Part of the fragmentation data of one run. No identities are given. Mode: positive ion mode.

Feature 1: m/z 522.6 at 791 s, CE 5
#m/z|интенсивность
80.8|55
324.1|135
335.9|121
347.0|52
356.2|52
436.8|69
441.0|48
464.5|149
468.3|142
481.3|69
489.4|124
507.4|52
509.4|80
522.6|999

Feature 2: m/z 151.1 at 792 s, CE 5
#m/z|интенсивность
53.8|200
99.1|999
108.0|510
108.1|407
112.0|228
119.9|214
135.1|285
137.1|500
138.1|342
151.1|871

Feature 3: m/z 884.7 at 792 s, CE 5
#m/z|интенсивность
59.5|348
227.2|389
228.2|348
293.1|348
413.6|616
489.3|576
548.0|402
624.6|415
631.8|335
664.5|522
721.7|750
723.6|603
884.7|797
884.7|999

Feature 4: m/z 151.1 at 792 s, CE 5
#m/z|интенсивность
98.1|232
112.1|259
122.1|223
151.1|999
151.4|175

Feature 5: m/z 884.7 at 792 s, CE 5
#m/z|интенсивность
227.2|398
438.9|289
465.3|172
520.4|250
536.6|117
563.6|234
588.1|125
620.6|180
780.2|351
813.8|195
856.9|242
865.5|125
884.7|999
884.7|140

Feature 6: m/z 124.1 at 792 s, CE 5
#m/z|интенсивность
56.4|225
56.8|272
62.2|303
70.0|151
76.7|159
77.3|257
79.5|166
82.5|189
83.6|272
83.9|212
96.4|159
99.3|197
101.6|159
124.1|999

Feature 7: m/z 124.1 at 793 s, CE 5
#m/z|интенсивность
87.8|285
124.1|999

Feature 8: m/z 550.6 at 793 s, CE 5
#m/z|интенсивность
65.3|86
70.1|77
98.9|100
143.8|102
153.7|91
185.4|79
188.0|91
214.3|70
253.1|80
265.8|139
361.6|80
432.8|113
513.4|93
550.6|999

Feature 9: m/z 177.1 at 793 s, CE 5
#m/z|интенсивность
54.8|360
91.0|380
99.0|638
102.3|440
109.1|300
127.6|300
136.1|859
136.4|440
137.4|779
141.1|619
174.7|999
177.1|380

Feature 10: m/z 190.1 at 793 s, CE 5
#m/z|интенсивность
64.3|389
81.1|298
95.1|272
107.0|246
107.1|208
109.1|544
137.1|195
150.1|999

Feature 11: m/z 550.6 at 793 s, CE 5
#m/z|интенсивность
116.1|25
187.1|96
305.7|24
310.2|66
349.3|34
401.4|30
416.9|100
513.1|31
532.9|52
535.4|41
536.4|38
544.2|30
550.6|999
550.8|37

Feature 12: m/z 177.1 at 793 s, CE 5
#m/z|интенсивность
72.1|775
83.7|644
94.3|562
110.1|937
114.1|645
124.1|781
148.1|999
164.1|999
177.1|593
177.1|500

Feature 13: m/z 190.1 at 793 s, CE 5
#m/z|интенсивность
68.0|726
117.1|636
130.4|340
132.3|363
133.0|999
141.3|318
148.1|431
149.0|749
149.1|363
161.1|386
164.1|431
176.1|659
190.1|409

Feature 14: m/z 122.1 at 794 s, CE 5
#m/z|интенсивность
50.7|266
53.6|276
65.7|425
83.6|948
89.2|430
91.4|379
96.1|303
97.6|392
98.6|275
103.1|291
114.5|303
116.0|303
119.4|316
122.1|999

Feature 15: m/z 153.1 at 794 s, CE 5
#m/z|интенсивность
71.1|999
85.2|349
95.1|273
98.1|193
110.1|181
111.1|674
114.5|446
123.9|240
129.0|289
135.8|482
136.1|181
142.7|213
153.1|193

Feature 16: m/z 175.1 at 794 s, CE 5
#m/z|интенсивность
107.1|291
121.0|138
122.1|145
130.1|115
134.1|168
135.1|291
146.1|122
160.1|161
162.2|145
175.0|260
175.1|653
175.1|999
175.1|207
175.1|122

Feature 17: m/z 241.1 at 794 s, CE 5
#m/z|интенсивность
111.6|84
130.0|78
166.5|62
175.1|114
184.0|140
197.0|75
202.1|104
211.1|81
213.0|123
213.0|219
213.5|195
216.1|58
241.1|999
241.1|152

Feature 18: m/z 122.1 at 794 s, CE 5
#m/z|интенсивность
71.6|116
80.0|999
81.0|132
81.0|139
83.1|163
87.4|263
105.0|132
111.7|116
122.1|556

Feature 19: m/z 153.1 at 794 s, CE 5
#m/z|интенсивность
66.0|775
96.0|239
117.7|358
136.4|313
141.1|716
153.0|358
153.1|537
153.1|999

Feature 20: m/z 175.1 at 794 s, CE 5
#m/z|интенсивность
92.0|349
96.9|336
108.1|457
130.3|242
131.8|215
133.1|282
135.1|671
136.1|201
148.1|242
161.1|483
175.1|999
175.1|962
175.1|497

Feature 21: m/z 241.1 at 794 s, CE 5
#m/z|интенсивность
145.0|407
184.0|175
193.0|221
200.1|177
213.0|399
213.2|372
214.0|151
225.0|222
225.0|248
226.1|159
241.0|142
241.1|999
241.1|635
241.2|248

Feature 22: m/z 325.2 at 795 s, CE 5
#m/z|интенсивность
64.4|411
64.8|266
87.6|242
90.3|274
99.6|274
107.0|370
108.8|290
122.8|314
146.1|370
159.1|403
172.3|266
246.4|234
255.2|653
325.2|999

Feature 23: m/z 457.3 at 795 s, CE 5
#m/z|интенсивность
83.6|299
219.2|253
257.5|329
289.6|999
293.5|278
325.2|367
333.5|291
387.6|316
399.3|253
401.0|240
431.3|367
450.8|468
457.3|870
457.3|313

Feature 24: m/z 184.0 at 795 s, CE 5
#m/z|интенсивность
98.0|230
100.9|93
102.0|124
117.0|118
140.0|211
141.0|155
147.0|192
148.1|112
152.1|233
152.1|100
184.0|322
184.0|999
184.1|180

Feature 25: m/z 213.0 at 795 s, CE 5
#m/z|интенсивность
55.9|185
79.2|210
168.5|321
169.1|395
173.0|284
175.0|185
177.8|221
184.0|999
189.1|432
197.1|234
199.1|321
213.0|839
213.4|296

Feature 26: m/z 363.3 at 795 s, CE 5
#m/z|интенсивность
50.5|389
90.6|234
125.6|219
202.9|905
206.1|328
257.2|593
346.2|999
363.2|921
363.3|406

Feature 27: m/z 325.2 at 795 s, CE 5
#m/z|интенсивность
50.8|121
97.1|269
99.0|137
112.4|148
115.0|187
129.6|132
209.1|154
213.3|82
213.3|154
229.1|186
283.2|176
311.2|93
325.2|999
325.3|99

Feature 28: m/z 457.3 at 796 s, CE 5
#m/z|интенсивность
60.3|290
195.8|348
207.2|405
322.0|507
325.9|434
387.2|290
415.3|608
429.4|579
452.9|999
457.2|492
457.3|536
457.3|768
457.3|767
457.3|581

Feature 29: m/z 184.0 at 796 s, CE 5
#m/z|интенсивность
84.0|176
85.9|146
100.9|290
101.0|69
113.9|106
142.0|113
142.0|113
163.4|141
166.0|254
168.1|134
184.0|999
184.0|262

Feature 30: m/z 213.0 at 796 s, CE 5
#m/z|интенсивность
75.5|363
101.1|454
125.1|431
173.0|340
174.1|340
175.1|999
184.0|885
188.1|431
190.0|318
213.0|681

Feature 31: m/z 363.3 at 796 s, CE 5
#m/z|интенсивность
89.1|537
94.7|148
133.1|192
218.8|213
271.2|278
363.3|999

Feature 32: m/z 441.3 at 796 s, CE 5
#m/z|интенсивность
85.5|402
117.2|281
121.7|281
145.9|383
183.8|428
325.6|319
355.9|300
367.4|300
428.4|428
441.2|319
441.3|999
441.3|332
441.3|390
441.7|332

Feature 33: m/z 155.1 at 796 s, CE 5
#m/z|интенсивность
54.3|123
56.0|158
58.6|254
60.9|140
64.6|149
81.1|298
82.1|237
100.1|272
101.5|140
108.8|156
113.6|166
124.1|193
148.1|131
155.1|999

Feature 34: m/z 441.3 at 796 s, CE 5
#m/z|интенсивность
121.1|153
178.1|163
242.7|226
320.1|216
357.9|132
361.4|137
361.7|132
366.7|137
398.9|184
428.2|195
430.9|121
441.2|137
441.3|999
441.4|116

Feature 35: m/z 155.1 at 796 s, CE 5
#m/z|интенсивность
56.6|999
111.1|115
111.2|84
120.1|167
134.5|99
138.1|84
155.1|293

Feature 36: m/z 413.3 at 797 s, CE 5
#m/z|интенсивность
67.6|523
88.7|475
90.1|856
113.5|476
117.1|499
142.3|582
156.9|464
289.8|476
339.3|499
370.1|832
385.7|487
386.2|678
413.3|999
413.3|480

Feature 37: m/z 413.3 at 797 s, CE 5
#m/z|интенсивность
61.2|180
140.0|204
228.1|999
266.1|318
267.3|363
316.5|318
317.6|420
355.3|352
360.6|182
369.6|227
372.9|329
374.4|182
396.4|170
413.3|420

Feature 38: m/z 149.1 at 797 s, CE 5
#m/z|интенсивность
52.7|617
68.6|701
72.0|978
79.0|680
87.5|765
93.1|701
108.5|701
110.2|999
111.8|701
112.9|977
126.1|682
126.4|680
136.4|786
149.1|638

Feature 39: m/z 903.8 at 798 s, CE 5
#m/z|интенсивность
234.7|561
385.2|543
540.9|999
561.1|631
596.6|806
623.8|648
676.3|543
732.4|806
742.6|579
772.9|614
799.5|579
841.8|666
903.6|824
903.8|981

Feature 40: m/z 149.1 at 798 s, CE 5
#m/z|интенсивность
59.3|515
93.0|787
111.1|783
117.0|999
121.1|424
131.1|999
134.1|908
149.1|636

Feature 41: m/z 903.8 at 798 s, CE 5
#m/z|интенсивность
139.6|347
471.4|227
521.3|622
544.3|383
563.4|263
566.7|526
610.2|419
617.5|251
710.1|275
779.8|323
826.3|299
890.6|275
903.8|999
903.8|809

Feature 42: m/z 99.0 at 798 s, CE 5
#m/z|интенсивность
50.1|555
51.4|943
57.0|719
57.7|999
59.8|693
60.3|611
65.0|638
66.2|694
68.7|939
71.3|500
75.3|527
81.9|527
93.3|527
94.0|694

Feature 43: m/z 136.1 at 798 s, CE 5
#m/z|интенсивность
50.9|205
62.6|171
79.0|349
82.5|96
86.5|130
91.7|150
97.1|123
98.0|288
99.0|999
101.3|103
103.5|103
107.0|130
136.1|294
136.1|115

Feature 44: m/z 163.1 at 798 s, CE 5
#m/z|интенсивность
56.5|408
70.0|420
81.1|872
81.1|267
95.3|352
111.1|464
112.1|366
119.0|267
122.1|999
124.0|267
135.0|352
147.1|535
163.1|591

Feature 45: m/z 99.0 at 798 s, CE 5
#m/z|интенсивность
73.2|695
99.0|782
99.1|999

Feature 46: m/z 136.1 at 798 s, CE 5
#m/z|интенсивность
91.0|120
96.1|248
98.0|144
99.0|999
109.1|135
110.0|157
127.5|192
136.1|192

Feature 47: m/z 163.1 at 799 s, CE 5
#m/z|интенсивность
81.9|999
110.1|881
136.0|768
145.0|692
150.1|845
163.0|845

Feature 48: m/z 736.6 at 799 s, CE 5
#m/z|интенсивность
173.9|273
284.1|263
326.8|284
337.0|315
369.7|358
438.7|999
453.2|263
495.4|273
499.1|347
544.4|315
556.9|252
694.3|273
709.6|273
736.6|347

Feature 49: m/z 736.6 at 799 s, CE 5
#m/z|интенсивность
61.9|239
86.5|316
113.0|248
178.8|222
464.4|205
504.7|290
595.8|239
622.5|230
633.5|213
657.1|230
670.4|205
701.5|222
703.6|341
736.6|999

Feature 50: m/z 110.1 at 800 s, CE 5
#m/z|интенсивность
51.3|208
55.4|235
68.0|484
110.1|993
110.1|999

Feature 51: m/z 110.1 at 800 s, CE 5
#m/z|интенсивность
70.1|174
95.3|97
109.9|116
110.1|999

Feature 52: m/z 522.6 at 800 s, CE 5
#m/z|интенсивность
84.9|356
85.2|380
149.7|372
192.2|294
205.0|287
263.6|441
273.9|395
283.2|991
309.7|279
385.7|356
396.2|410
410.9|318
522.3|380
522.6|999

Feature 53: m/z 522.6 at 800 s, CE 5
#m/z|интенсивность
116.7|331
176.1|321
189.6|370
288.1|728
304.1|321
304.3|395
332.3|629
343.7|592
375.3|308
399.9|321
444.2|604
505.9|579
522.6|999
522.6|542

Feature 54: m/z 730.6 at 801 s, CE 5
#m/z|интенсивность
62.4|646
96.2|320
159.8|435
232.1|381
292.6|359
293.9|343
304.3|366
452.6|313
467.7|343
595.4|465
630.9|366
664.4|427
725.4|305
730.6|999

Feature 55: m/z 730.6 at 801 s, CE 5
#m/z|интенсивность
129.0|971
191.2|666
194.7|694
221.1|888
282.0|555
287.8|943
397.8|805
416.2|777
494.6|749
529.3|999
549.0|971
569.0|777
693.8|583
730.6|833

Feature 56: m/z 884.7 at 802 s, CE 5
#m/z|интенсивность
65.2|238
132.5|231
133.0|340
227.2|450
227.2|337
416.0|282
444.7|455
457.8|260
576.6|390
607.5|325
771.8|246
884.7|385
884.7|999
884.7|982

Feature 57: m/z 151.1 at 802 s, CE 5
#m/z|интенсивность
70.1|999
72.6|538
86.0|411
94.3|565
110.1|617
112.1|586
113.6|488
118.3|767
126.1|539
134.0|512
135.1|506

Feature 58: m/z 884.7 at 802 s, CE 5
#m/z|интенсивность
84.2|222
169.1|133
178.5|202
227.2|79
327.7|74
431.4|168
484.7|182
511.2|108
518.7|108
566.7|74
667.1|99
687.5|153
800.3|79
884.7|999

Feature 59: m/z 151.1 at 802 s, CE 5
#m/z|интенсивность
68.0|139
70.1|245
78.1|204
85.0|122
96.9|229
98.1|139
125.1|155
151.1|999

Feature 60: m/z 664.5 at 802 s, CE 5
#m/z|интенсивность
75.6|551
90.6|495
114.9|850
139.9|476
183.9|411
211.5|523
301.2|672
312.3|430
368.1|514
513.5|541
628.1|999
664.5|458
664.5|775
664.6|744

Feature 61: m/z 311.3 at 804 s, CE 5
#m/z|интенсивность
81.1|108
149.0|153
178.1|144
232.0|77
240.1|128
254.9|92
284.9|102
293.3|200
311.1|190
311.3|999

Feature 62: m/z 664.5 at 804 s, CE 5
#m/z|интенсивность
117.1|178
198.8|144
227.2|914
283.2|271
360.1|186
420.7|178
491.2|152
502.6|220
610.7|212
616.0|254
625.2|152
632.3|212
664.5|372
664.6|999

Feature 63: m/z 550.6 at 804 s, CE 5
#m/z|интенсивность
100.8|193
118.5|279
278.2|206
317.6|193
404.0|202
416.2|189
477.6|210
486.5|193
497.1|193
502.3|288
512.1|198
538.0|241
550.6|999
550.6|423

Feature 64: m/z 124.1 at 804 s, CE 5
#m/z|интенсивность
74.4|290
124.1|999

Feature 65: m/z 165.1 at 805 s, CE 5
#m/z|интенсивность
67.9|304
84.5|890
98.1|608
108.1|478
125.0|391
148.1|456
165.1|999
165.1|739

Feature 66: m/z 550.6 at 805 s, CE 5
#m/z|интенсивность
104.5|48
156.0|78
227.2|122
261.3|48
297.5|104
305.9|57
313.2|128
328.8|60
354.3|75
406.3|161
440.2|45
497.6|57
512.3|84
550.6|999

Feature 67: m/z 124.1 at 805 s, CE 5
#m/z|интенсивность
83.1|330
107.1|137
110.1|193
124.1|999

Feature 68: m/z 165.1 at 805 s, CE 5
#m/z|интенсивность
75.1|538
126.1|513
133.1|999
137.1|972
139.1|621
165.1|701
165.1|405

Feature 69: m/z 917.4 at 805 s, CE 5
#m/z|интенсивность
55.2|315
193.8|349
229.0|359
308.8|225
338.2|215
411.4|249
423.4|253
593.0|272
669.6|258
679.4|249
745.5|225
751.3|335
840.5|444
917.4|999

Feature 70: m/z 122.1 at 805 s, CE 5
#m/z|интенсивность
92.2|176
122.1|999

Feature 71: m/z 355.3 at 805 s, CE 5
#m/z|интенсивность
62.8|325
73.0|265
77.7|337
175.1|397
192.1|505
210.8|349
281.1|265
298.2|361
304.8|385
325.2|349
326.0|325
326.2|373
355.3|253
355.3|999

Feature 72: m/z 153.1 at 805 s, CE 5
#m/z|интенсивность
65.0|87
74.9|73
84.1|62
111.1|213
112.1|154
114.1|55
153.1|999

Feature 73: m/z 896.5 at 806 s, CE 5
#m/z|интенсивность
123.3|999
225.1|224
381.1|204
395.2|342
396.2|204
425.9|270
457.9|210
546.9|197
547.8|329
606.7|263
680.7|309
766.6|276
819.6|243
896.5|749

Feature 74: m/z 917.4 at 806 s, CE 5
#m/z|интенсивность
63.0|728
65.9|551
449.3|377
477.9|466
568.8|533
650.9|621
675.8|355
800.3|488
841.6|466
896.5|999
900.1|444
915.9|555
917.4|699
917.4|422

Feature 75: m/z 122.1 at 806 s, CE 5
#m/z|интенсивность
83.4|999

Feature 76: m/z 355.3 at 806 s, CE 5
#m/z|интенсивность
155.2|236
227.8|527
235.5|264
268.0|250
288.6|361
296.3|361
339.0|319
340.9|291
355.1|999
355.2|264
355.3|319
355.3|860

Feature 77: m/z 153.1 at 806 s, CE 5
#m/z|интенсивность
68.0|155
78.6|138
99.1|207
112.1|956
114.1|258
122.5|129
153.1|999

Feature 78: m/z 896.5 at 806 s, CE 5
#m/z|интенсивность
103.7|97
225.1|297
395.2|515
467.2|122
486.2|109
516.5|277
679.4|109
807.4|264
830.5|122
858.4|122
896.4|97
896.5|400
896.5|999

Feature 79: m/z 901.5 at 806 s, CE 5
#m/z|интенсивность
56.3|335
56.5|368
254.3|417
258.6|392
330.3|449
449.8|433
452.6|433
563.0|556
622.6|417
754.8|441
792.1|376
863.8|498
882.2|539
901.4|999

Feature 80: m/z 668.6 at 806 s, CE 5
#m/z|интенсивность
56.4|118
91.4|298
123.1|269
185.7|159
266.0|135
360.2|171
366.6|126
570.0|200
642.9|130
668.3|175
668.6|118
668.6|185
668.6|999
668.6|337

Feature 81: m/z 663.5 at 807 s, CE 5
#m/z|интенсивность
227.2|378
229.0|271
266.3|291
439.2|291
439.2|252
491.6|223
537.3|252
550.6|369
613.9|504
621.0|475
644.7|834
655.0|262
658.3|340
663.5|999

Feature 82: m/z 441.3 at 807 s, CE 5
#m/z|интенсивность
167.1|154
238.6|206
256.2|126
257.8|137
301.6|217
315.2|171
340.3|160
341.0|211
345.6|114
429.1|160
441.3|120
441.3|999
441.3|296
441.4|223

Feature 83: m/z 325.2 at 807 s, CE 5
#m/z|интенсивность
86.9|187
101.2|168
149.1|86
151.1|101
188.1|94
189.1|86
203.7|180
205.2|94
213.7|86
307.2|94
311.2|144
325.2|125
325.2|999
325.3|140

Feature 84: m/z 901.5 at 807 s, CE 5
#m/z|интенсивность
185.3|83
254.2|272
266.0|111
349.2|89
487.3|94
687.4|172
703.0|200
703.7|150
735.5|89
798.6|133
799.0|150
834.8|189
901.4|999
901.7|466

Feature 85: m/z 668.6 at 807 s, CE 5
#m/z|интенсивность
128.9|160
201.0|253
283.3|133
309.1|520
409.8|113
523.4|233
525.4|327
529.8|133
530.3|167
570.4|247
591.8|173
631.8|227
668.6|999
668.7|190

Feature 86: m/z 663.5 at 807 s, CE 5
#m/z|интенсивность
227.2|755
357.4|329
403.1|339
430.3|406
434.5|271
519.4|319
527.3|493
546.9|310
551.3|348
552.3|300
586.5|271
593.3|232
663.4|697
663.5|999

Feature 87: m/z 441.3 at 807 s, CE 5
#m/z|интенсивность
121.1|251
270.2|146
287.1|178
318.1|146
336.2|261
350.3|261
371.6|146
374.8|188
429.1|251
441.3|999
441.3|408
441.3|437

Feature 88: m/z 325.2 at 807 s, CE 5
#m/z|интенсивность
120.0|695
171.1|456
175.1|434
182.1|912
199.1|803
209.1|825
249.0|456
255.2|434
265.3|543
296.2|369
298.1|543
325.2|999

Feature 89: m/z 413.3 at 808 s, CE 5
#m/z|интенсивность
57.9|660
118.6|774
137.9|580
168.2|902
195.2|644
238.8|564
267.2|741
269.6|548
342.2|999
364.5|596
365.8|886
394.7|612
413.3|777
413.3|584

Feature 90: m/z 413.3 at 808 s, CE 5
#m/z|интенсивность
73.5|399
132.5|738
159.1|387
225.1|448
256.5|653
266.9|472
292.2|786
322.6|822
332.9|701
355.8|327
413.2|369
413.3|999
413.3|366
413.3|532

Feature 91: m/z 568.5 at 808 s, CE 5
#m/z|интенсивность
140.4|568
227.4|620
245.5|706
248.8|775
258.8|603
377.8|655
408.9|586
442.3|603
513.5|465
517.0|586
524.7|879
535.7|482
553.5|603
568.5|999

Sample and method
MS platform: Waters SYNAPT G2-S
